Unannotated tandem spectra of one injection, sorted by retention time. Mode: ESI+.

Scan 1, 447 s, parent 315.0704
"Mass","rel_int"
"282.048","100"
"254.062","96"
"300.068","82"
"299.053","50"
"283.050","47"
"301.064","28"
"271.066","24"
"175.117","24"
"159.074","23"
"255.060","22"
"119.090","21"
"270.050","18"
"135.083","18"
"226.061","18"
"197.127","17"
"254.143","17"
"153.081","16"
"212.037","16"

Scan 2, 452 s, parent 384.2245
"Mass","rel_int"
"175.111","100"
"135.081","20"
"153.091","19"
"121.065","18"
"313.173","18"
"121.103","17"
"213.126","16"
"191.109","15"
"331.186","14"
"95.081","14"
"195.106","13"
"123.083","13"
"285.180","13"
"151.072","12"
"139.074","11"
"259.131","11"
"109.099","11"
"229.121","11"

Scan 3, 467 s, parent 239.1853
"Mass","rel_int"
"95.086","100"
"105.071","44"
"81.070","39"
"119.085","37"
"147.119","33"
"109.102","32"
"107.087","31"
"161.131","24"
"121.102","23"
"135.119","21"
"69.070","20"
"133.098","17"
"123.080","17"
"91.054","16"
"93.068","13"
"123.117","12"
"177.167","12"
"203.194","12"

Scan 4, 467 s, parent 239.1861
"Mass","rel_int"
"95.085","100"
"105.070","75"
"147.118","65"
"107.087","57"
"121.101","57"
"119.086","56"
"81.071","53"
"109.103","48"
"93.072","30"
"123.118","29"
"133.101","29"
"203.184","22"
"163.148","22"
"67.055","22"
"161.132","22"
"148.120","17"
"79.057","16"
"135.117","14"

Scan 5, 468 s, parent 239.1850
"Mass","rel_int"
"147.117","100"
"95.086","93"
"107.086","72"
"109.102","68"
"81.070","56"
"105.070","49"
"119.087","48"
"93.071","44"
"123.117","38"
"121.103","34"
"163.148","24"
"203.180","23"
"133.103","22"
"135.118","21"
"161.131","17"
"91.055","15"
"83.084","14"
"137.098","14"

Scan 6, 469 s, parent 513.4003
"Mass","rel_int"
"239.202","100"
"221.191","29"
"203.179","23"
"222.201","14"
"240.206","12"
"147.118","6"
"177.159","5"
"67.061","5"
"150.131","4"
"388.101","4"
"95.087","4"
"161.134","3"
"213.972","3"
"82.090","3"
"333.123","3"

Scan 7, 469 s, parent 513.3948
"Mass","rel_int"
"239.200","100"
"203.182","33"
"221.190","32"
"240.208","13"
"147.116","8"
"204.188","6"
"222.184","6"
"163.148","5"
"161.134","5"
"430.301","4"
"159.089","4"
"267.199","4"
"407.241","3"

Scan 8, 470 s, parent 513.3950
"Mass","rel_int"
"239.202","100"
"221.188","38"
"203.179","32"
"240.202","22"
"147.115","10"
"149.134","6"
"148.119","6"
"222.194","6"
"95.086","6"
"161.132","5"
"177.163","5"
"308.159","5"
"121.097","4"
"204.181","4"

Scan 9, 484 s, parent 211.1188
"Mass","rel_int"
"147.118","100"
"105.069","40"
"119.084","35"
"82.077","15"
"91.051","14"
"165.128","13"
"93.070","12"
"107.088","11"
"69.070","9"
"109.069","8"
"106.071","7"
"151.065","7"
"148.118","7"
"54.056","6"
"81.071","6"
"103.055","6"
"121.106","6"
"79.056","6"

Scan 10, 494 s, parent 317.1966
"Mass","rel_int"
"119.085","100"
"135.079","32"
"195.115","25"
"145.101","23"
"157.101","22"
"159.117","18"
"105.071","9"
"91.059","9"
"120.087","8"
"169.101","8"
"121.098","8"
"123.081","8"
"95.087","8"
"263.124","8"
"107.088","7"
"93.075","7"
"199.145","6"
"69.036","6"

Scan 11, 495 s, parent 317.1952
"Mass","rel_int"
"119.085","100"
"135.081","22"
"145.104","17"
"195.115","16"
"157.104","15"
"159.119","12"
"105.070","9"
"121.098","8"
"169.101","7"
"147.122","7"
"91.061","7"
"143.085","7"
"281.201","6"
"95.055","6"
"121.071","6"
"93.070","6"
"95.087","6"
"120.089","6"

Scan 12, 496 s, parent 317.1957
"Mass","rel_int"
"119.085","100"
"157.101","19"
"159.116","17"
"105.068","15"
"135.079","15"
"195.117","15"
"145.101","13"
"169.102","8"
"120.091","8"
"142.076","5"
"121.101","4"
"155.091","4"
"146.105","4"
"185.146","4"
"133.101","4"
"183.116","4"
"79.053","4"
"131.089","3"

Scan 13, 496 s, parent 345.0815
"Mass","rel_int"
"315.049","100"
"312.062","70"
"330.073","68"
"329.068","52"
"311.056","49"
"284.068","34"
"316.050","22"
"287.053","17"
"313.067","16"
"283.056","14"
"269.049","14"
"297.044","13"
"331.083","11"
"294.070","11"
"312.159","9"
"284.121","8"
"181.109","7"
"219.138","7"

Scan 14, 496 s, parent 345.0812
"Mass","rel_int"
"315.053","100"
"330.074","48"
"312.063","44"
"329.066","39"
"311.057","29"
"316.056","21"
"284.066","20"
"313.072","11"
"297.036","10"
"269.043","8"
"331.077","7"
"287.059","7"
"283.057","7"
"295.057","5"
"285.072","5"
"270.049","5"
"291.178","4"
"159.117","4"

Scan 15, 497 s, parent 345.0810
"Mass","rel_int"
"315.052","100"
"312.063","70"
"329.063","50"
"330.074","40"
"311.057","20"
"284.065","16"
"297.039","13"
"316.052","13"
"313.066","12"
"331.070","9"
"285.079","7"
"287.057","6"
"269.044","6"
"283.055","6"
"314.059","5"
"295.061","4"
"294.061","3"
"298.050","3"

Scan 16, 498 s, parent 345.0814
"Mass","rel_int"
"315.051","100"
"312.063","68"
"330.072","50"
"329.067","39"
"311.056","37"
"284.067","18"
"316.050","17"
"297.039","16"
"313.069","15"
"287.053","8"
"331.076","8"
"269.043","7"
"285.083","6"
"283.060","5"
"298.043","4"
"255.091","3"
"294.061","3"
"314.037","3"

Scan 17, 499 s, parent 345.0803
"Mass","rel_int"
"315.051","100"
"330.073","58"
"312.060","53"
"329.065","43"
"311.055","34"
"284.067","17"
"313.065","15"
"297.040","13"
"316.053","13"
"331.076","8"
"283.057","6"
"269.045","6"
"287.055","6"
"312.167","4"
"294.053","4"
"294.097","3"
"285.072","3"
"270.060","3"

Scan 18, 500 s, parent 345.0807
"Mass","rel_int"
"315.050","100"
"312.064","59"
"330.074","51"
"329.066","39"
"311.053","31"
"316.054","19"
"284.067","18"
"313.066","16"
"297.039","14"
"331.083","9"
"269.044","8"
"287.052","7"
"283.062","7"
"285.064","4"
"294.050","3"
"300.062","3"
"255.062","3"
"150.091","3"

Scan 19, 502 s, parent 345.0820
"Mass","rel_int"
"315.050","100"
"312.064","47"
"330.074","33"
"329.069","28"
"311.056","20"
"284.065","13"
"316.047","12"
"331.082","10"
"297.036","9"
"313.068","8"
"135.076","5"
"269.047","4"
"294.050","4"
"283.065","3"
"287.049","3"
"301.103","3"
"166.030","3"
"287.088","3"

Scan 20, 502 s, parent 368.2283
"Mass","rel_int"
"175.112","100"
"315.175","13"
"135.083","11"
"119.085","10"
"217.125","9"
"133.109","9"
"159.117","9"
"227.106","8"
"299.228","8"
"253.191","8"
"109.064","7"
"279.178","7"
"274.174","7"
"179.104","7"
"95.087","6"
"197.120","6"
"163.084","6"
"201.123","6"

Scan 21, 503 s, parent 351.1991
"Mass","rel_int"
"175.113","100"
"176.116","21"
"131.084","15"
"135.083","15"
"229.128","14"
"105.068","14"
"143.082","14"
"287.218","13"
"121.106","12"
"81.078","11"
"107.086","11"
"95.087","11"
"119.081","11"
"161.095","10"
"159.106","10"
"99.079","9"
"269.178","9"
"157.100","9"

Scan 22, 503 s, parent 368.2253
"Mass","rel_int"
"175.111","100"
"135.082","17"
"176.112","15"
"315.194","12"
"119.085","11"
"131.084","9"
"151.076","9"
"297.181","8"
"159.114","8"
"133.104","8"
"175.178","7"
"227.111","7"
"113.098","7"
"121.060","7"
"213.130","7"
"95.046","6"
"183.114","6"
"173.096","6"

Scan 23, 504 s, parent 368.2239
"Mass","rel_int"
"175.112","100"
"297.183","14"
"176.113","11"
"227.101","7"
"269.190","7"
"133.102","6"
"93.070","6"
"119.088","5"
"135.082","5"
"121.098","5"
"97.064","5"
"163.077","5"
"273.194","5"
"159.123","4"
"131.087","4"
"239.189","4"
"316.196","4"
"113.101","4"

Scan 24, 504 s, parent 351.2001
"Mass","rel_int"
"175.113","100"
"135.080","27"
"176.113","18"
"173.097","15"
"201.123","12"
"227.103","11"
"81.073","11"
"119.089","11"
"105.078","10"
"132.089","9"
"257.147","9"
"107.086","9"
"157.102","8"
"161.100","8"
"95.087","7"
"183.097","7"
"227.137","7"
"117.070","7"

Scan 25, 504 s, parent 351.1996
"Mass","rel_int"
"175.112","100"
"135.079","17"
"133.100","13"
"157.101","11"
"161.095","11"
"121.102","9"
"177.091","9"
"215.137","9"
"123.079","9"
"176.119","9"
"227.135","8"
"187.130","8"
"173.104","8"
"229.121","8"
"95.086","8"
"167.103","8"
"191.109","8"
"121.066","7"

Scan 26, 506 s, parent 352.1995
"Mass","rel_int"
"175.111","100"
"135.081","15"
"176.113","11"
"173.100","10"
"257.154","10"
"133.101","10"
"123.100","9"
"121.067","8"
"227.102","8"
"131.085","7"
"201.124","7"
"145.097","7"
"151.113","6"
"107.083","6"
"147.115","6"
"187.108","6"
"215.142","6"
"161.095","6"

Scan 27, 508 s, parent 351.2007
"Mass","rel_int"
"175.112","100"
"135.079","14"
"176.112","11"
"133.099","8"
"149.096","7"
"79.052","5"
"107.084","5"
"105.070","4"
"93.069","4"
"157.102","4"
"173.096","4"
"161.099","4"
"227.132","4"
"189.124","4"
"121.099","3"
"269.187","3"
"131.085","3"
"95.088","3"

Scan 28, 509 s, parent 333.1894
"Mass","rel_int"
"175.113","100"
"119.087","19"
"133.101","19"
"135.079","18"
"131.087","17"
"176.116","16"
"121.100","15"
"211.114","9"
"79.056","8"
"145.100","8"
"121.062","8"
"159.118","8"
"173.097","8"
"133.068","8"
"147.081","8"
"81.069","7"
"285.193","7"
"227.130","7"

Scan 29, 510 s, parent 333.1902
"Mass","rel_int"
"175.112","100"
"135.082","15"
"121.102","15"
"161.096","12"
"157.098","10"
"151.077","9"
"119.084","9"
"187.103","7"
"176.113","7"
"133.105","6"
"145.102","6"
"159.121","6"
"131.085","6"
"121.063","6"
"105.071","6"
"229.128","6"
"93.070","6"
"95.085","6"

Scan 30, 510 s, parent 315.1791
"Mass","rel_int"
"175.111","100"
"176.114","16"
"227.101","16"
"135.079","15"
"131.088","11"
"173.097","10"
"119.087","9"
"229.116","9"
"105.070","8"
"95.086","7"
"121.064","7"
"107.085","7"
"93.069","7"
"195.113","6"
"145.103","6"
"133.098","6"
"171.118","5"
"160.087","5"

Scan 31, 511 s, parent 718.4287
"Mass","rel_int"
"351.217","100"
"368.242","90"
"352.219","27"
"369.246","23"
"333.209","17"
"315.198","11"
"175.113","4"
"297.183","4"
"334.204","3"
"370.243","3"
"353.220","3"

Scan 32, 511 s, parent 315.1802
"Mass","rel_int"
"175.112","100"
"227.107","16"
"229.122","14"
"133.100","13"
"176.115","13"
"135.086","12"
"105.068","9"
"131.086","9"
"119.085","8"
"161.098","8"
"173.093","8"
"199.105","8"
"187.111","7"
"93.072","7"
"171.115","6"
"185.128","6"
"157.106","6"
"151.077","6"

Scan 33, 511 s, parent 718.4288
"Mass","rel_int"
"351.217","100"
"368.244","92"
"352.219","22"
"333.209","21"
"369.245","19"
"315.188","10"
"175.111","6"
"353.226","4"
"297.183","4"
"370.250","4"
"352.307","3"
"334.213","3"

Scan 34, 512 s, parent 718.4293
"Mass","rel_int"
"351.215","100"
"368.245","81"
"352.223","23"
"369.248","19"
"333.205","16"
"315.195","13"
"334.222","6"
"175.115","3"
"334.283","2"
"176.111","2"
"351.003","2"

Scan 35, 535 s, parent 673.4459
"Mass","rel_int"
"301.215","100"
"319.226","79"
"320.234","27"
"302.219","18"
"273.218","9"
"255.210","8"
"283.208","8"
"245.231","5"
"123.115","4"
"242.083","4"
"191.103","4"
"161.129","3"
"317.253","3"
"157.103","3"
"199.154","3"
"489.477","3"
"256.231","3"
"317.207","3"

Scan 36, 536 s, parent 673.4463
"Mass","rel_int"
"319.227","100"
"301.218","96"
"320.228","27"
"302.218","27"
"283.201","12"
"273.215","11"
"255.213","11"
"258.223","4"
"176.150","4"
"175.152","4"
"177.088","4"
"256.212","4"
"187.150","4"
"193.120","3"
"109.104","3"
"274.266","3"
"335.212","3"
"136.116","3"

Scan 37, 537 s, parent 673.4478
"Mass","rel_int"
"301.216","100"
"319.226","73"
"302.219","23"
"320.251","12"
"255.206","10"
"273.222","10"
"257.227","7"
"283.198","4"
"175.147","4"
"135.130","4"
"284.218","4"
"283.237","3"
"321.229","3"
"256.205","3"
"121.101","3"
"274.225","3"
"231.176","3"
"173.126","3"

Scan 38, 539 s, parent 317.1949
"Mass","rel_int"
"119.086","100"
"159.116","21"
"135.083","20"
"105.071","18"
"107.085","16"
"157.103","14"
"195.121","9"
"95.088","9"
"131.085","9"
"120.091","8"
"93.070","7"
"121.100","7"
"145.101","7"
"213.127","6"
"133.103","6"
"149.130","6"
"81.073","6"
"169.104","5"

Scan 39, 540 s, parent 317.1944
"Mass","rel_int"
"119.086","100"
"195.115","21"
"135.081","20"
"159.119","20"
"145.101","17"
"157.103","17"
"105.071","13"
"120.088","12"
"95.087","10"
"81.070","8"
"169.106","8"
"79.053","8"
"185.132","6"
"107.088","6"
"131.087","6"
"93.070","5"
"109.100","5"
"121.102","5"

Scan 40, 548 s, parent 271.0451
"Mass","rel_int"
"153.017","100"
"81.073","88"
"119.084","86"
"147.111","77"
"69.069","56"
"137.130","55"
"121.102","51"
"119.049","50"
"93.070","49"
"105.070","49"
"109.104","47"
"137.059","46"
"99.078","40"
"139.034","37"
"135.116","35"
"71.011","35"
"173.119","35"
"235.178","34"

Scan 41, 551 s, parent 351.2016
"Mass","rel_int"
"175.112","100"
"135.080","14"
"107.087","11"
"176.119","11"
"159.113","10"
"151.077","10"
"105.070","10"
"135.112","9"
"213.124","9"
"133.100","8"
"211.110","8"
"227.104","8"
"119.086","7"
"173.094","7"
"177.111","7"
"121.102","7"
"236.169","7"
"157.100","7"

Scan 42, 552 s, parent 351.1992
"Mass","rel_int"
"175.113","100"
"135.080","26"
"119.087","26"
"176.119","21"
"121.098","15"
"315.196","12"
"213.131","12"
"93.068","11"
"229.125","11"
"107.087","11"
"147.081","10"
"159.115","10"
"185.094","9"
"91.052","9"
"133.098","8"
"287.201","8"
"95.088","7"
"97.079","7"

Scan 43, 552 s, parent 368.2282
"Mass","rel_int"
"175.111","100"
"315.193","12"
"269.190","11"
"297.180","9"
"135.083","9"
"176.119","8"
"161.098","7"
"85.065","6"
"147.080","6"
"273.184","5"
"119.082","5"
"298.186","5"
"227.134","5"
"229.120","5"
"149.144","5"
"177.120","5"
"93.069","5"
"211.109","5"

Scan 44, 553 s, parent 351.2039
"Mass","rel_int"
"175.111","100"
"176.116","25"
"121.100","19"
"119.084","16"
"159.118","13"
"93.069","13"
"133.107","13"
"229.121","11"
"95.084","11"
"173.094","10"
"269.187","10"
"149.098","10"
"105.077","10"
"201.124","10"
"107.083","9"
"135.079","9"
"151.070","9"
"285.183","9"

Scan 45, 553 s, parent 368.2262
"Mass","rel_int"
"175.112","100"
"135.080","18"
"176.117","14"
"119.087","13"
"227.106","13"
"315.194","11"
"297.190","9"
"173.094","8"
"229.122","7"
"151.075","7"
"147.081","5"
"177.098","5"
"161.099","5"
"145.095","5"
"269.192","5"
"211.113","5"
"95.087","4"
"273.192","4"

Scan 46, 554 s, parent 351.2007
"Mass","rel_int"
"175.113","100"
"176.118","18"
"135.080","15"
"121.065","13"
"191.109","9"
"107.083","8"
"93.070","8"
"119.087","8"
"121.103","8"
"201.130","8"
"151.085","7"
"147.083","7"
"229.129","7"
"199.160","7"
"95.084","6"
"137.059","6"
"255.174","6"
"143.087","6"

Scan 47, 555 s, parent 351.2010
"Mass","rel_int"
"175.112","100"
"135.079","19"
"159.114","13"
"119.087","12"
"149.096","11"
"121.098","9"
"145.101","9"
"97.063","9"
"229.124","8"
"131.082","8"
"137.097","8"
"133.104","8"
"151.075","7"
"187.105","7"
"95.085","7"
"176.111","7"
"157.099","6"
"189.124","6"

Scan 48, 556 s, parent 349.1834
"Mass","rel_int"
"175.112","100"
"203.107","17"
"93.070","15"
"121.102","15"
"221.112","15"
"135.078","14"
"137.097","14"
"105.071","14"
"119.088","12"
"121.063","11"
"131.091","10"
"151.078","9"
"81.070","9"
"69.033","9"
"169.102","9"
"189.127","9"
"193.091","9"
"123.084","8"

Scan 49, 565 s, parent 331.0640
"Mass","rel_int"
"315.056","100"
"119.084","85"
"316.062","56"
"270.051","53"
"157.097","36"
"133.095","32"
"135.076","32"
"131.088","27"
"137.059","27"
"151.071","27"
"175.114","26"
"161.091","26"
"83.048","25"
"285.200","24"
"81.073","23"
"195.109","23"
"95.083","22"
"211.144","22"

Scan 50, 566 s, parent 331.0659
"Mass","rel_int"
"315.048","100"
"316.058","56"
"270.055","41"
"119.086","28"
"105.068","28"
"135.079","26"
"159.117","19"
"161.097","19"
"133.098","17"
"93.069","16"
"147.116","16"
"197.131","14"
"133.066","14"
"196.157","13"
"157.099","13"
"109.066","13"
"255.179","12"
"286.038","12"

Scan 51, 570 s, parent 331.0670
"Mass","rel_int"
"316.054","100"
"315.052","79"
"311.066","44"
"119.087","38"
"173.096","34"
"175.108","32"
"121.101","29"
"105.071","28"
"157.102","26"
"270.075","24"
"109.063","23"
"197.136","21"
"159.119","20"
"133.098","20"
"211.138","20"
"135.078","20"
"83.052","19"
"120.087","19"

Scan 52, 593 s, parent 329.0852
"Mass","rel_int"
"268.073","100"
"296.067","55"
"314.076","53"
"119.083","31"
"269.075","24"
"313.075","21"
"269.120","19"
"285.071","16"
"313.140","15"
"207.065","15"
"210.106","15"
"295.182","15"
"315.078","15"
"175.113","13"
"135.085","13"
"175.158","13"
"227.207","10"
"270.071","10"

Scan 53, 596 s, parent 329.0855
"Mass","rel_int"
"316.063","100"
"268.071","98"
"298.048","71"
"315.050","70"
"296.070","68"
"314.078","54"
"301.026","43"
"269.079","41"
"297.060","39"
"273.039","37"
"281.045","35"
"285.079","29"
"313.064","27"
"119.082","25"
"283.062","25"
"299.052","23"
"296.131","22"
"284.080","18"

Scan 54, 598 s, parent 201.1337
"Mass","rel_int"
"81.069","100"
"95.086","65"
"137.134","21"
"69.069","20"
"109.103","10"
"105.072","9"
"67.054","9"
"85.065","8"
"79.054","6"
"155.138","6"
"138.135","6"
"82.073","5"
"91.052","4"
"93.071","4"
"96.092","4"
"119.083","4"
"107.086","4"
"83.083","3"

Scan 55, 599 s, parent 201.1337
"Mass","rel_int"
"81.070","100"
"95.086","73"
"137.133","23"
"69.069","14"
"67.055","12"
"109.104","11"
"79.055","9"
"105.072","8"
"96.090","7"
"147.116","6"
"155.143","6"
"99.081","6"
"82.071","5"
"85.065","5"
"107.084","4"
"138.135","4"
"93.067","4"
"123.114","3"

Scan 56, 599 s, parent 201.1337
"Mass","rel_int"
"81.070","100"
"95.085","63"
"137.133","25"
"69.070","16"
"67.054","11"
"105.071","10"
"109.100","9"
"85.064","9"
"79.055","8"
"82.073","6"
"96.090","6"
"155.140","6"
"138.135","6"
"99.080","5"
"93.069","5"
"147.118","4"
"107.087","4"
"109.066","3"

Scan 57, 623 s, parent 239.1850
"Mass","rel_int"
"95.085","100"
"107.085","71"
"109.102","58"
"105.070","51"
"81.070","41"
"147.116","41"
"121.100","37"
"93.070","36"
"119.086","35"
"133.101","28"
"67.054","24"
"91.053","18"
"203.177","18"
"161.131","17"
"71.049","17"
"123.120","17"
"79.055","14"
"148.120","12"

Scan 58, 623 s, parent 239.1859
"Mass","rel_int"
"95.086","100"
"107.085","69"
"81.070","69"
"147.116","67"
"119.086","59"
"105.070","54"
"109.100","50"
"133.101","42"
"93.070","35"
"79.054","34"
"121.103","31"
"67.055","22"
"161.133","21"
"203.178","18"
"123.116","17"
"135.114","16"
"71.048","15"
"91.055","13"

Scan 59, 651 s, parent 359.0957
"Mass","rel_int"
"329.062","100"
"326.080","67"
"344.092","39"
"325.067","39"
"343.073","26"
"298.087","25"
"330.071","23"
"311.060","19"
"146.115","16"
"308.089","15"
"273.213","12"
"157.099","12"
"231.101","12"
"301.098","12"
"316.101","12"
"297.236","11"
"149.089","11"
"199.152","11"

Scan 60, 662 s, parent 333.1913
"Mass","rel_int"
"119.086","100"
"121.100","24"
"105.068","14"
"145.103","10"
"107.085","8"
"175.113","8"
"120.092","8"
"79.053","7"
"211.118","7"
"93.071","6"
"243.134","6"
"217.129","6"
"91.052","6"
"173.098","6"
"149.129","6"
"130.096","5"
"159.118","5"
"171.114","5"

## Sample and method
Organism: Eremophila miniata
MS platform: micrOTOF-Q II
Preparation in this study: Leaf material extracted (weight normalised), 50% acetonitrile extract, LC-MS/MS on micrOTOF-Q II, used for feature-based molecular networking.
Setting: eremean
Material: leaf extract
Phylogenetic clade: h10
Title: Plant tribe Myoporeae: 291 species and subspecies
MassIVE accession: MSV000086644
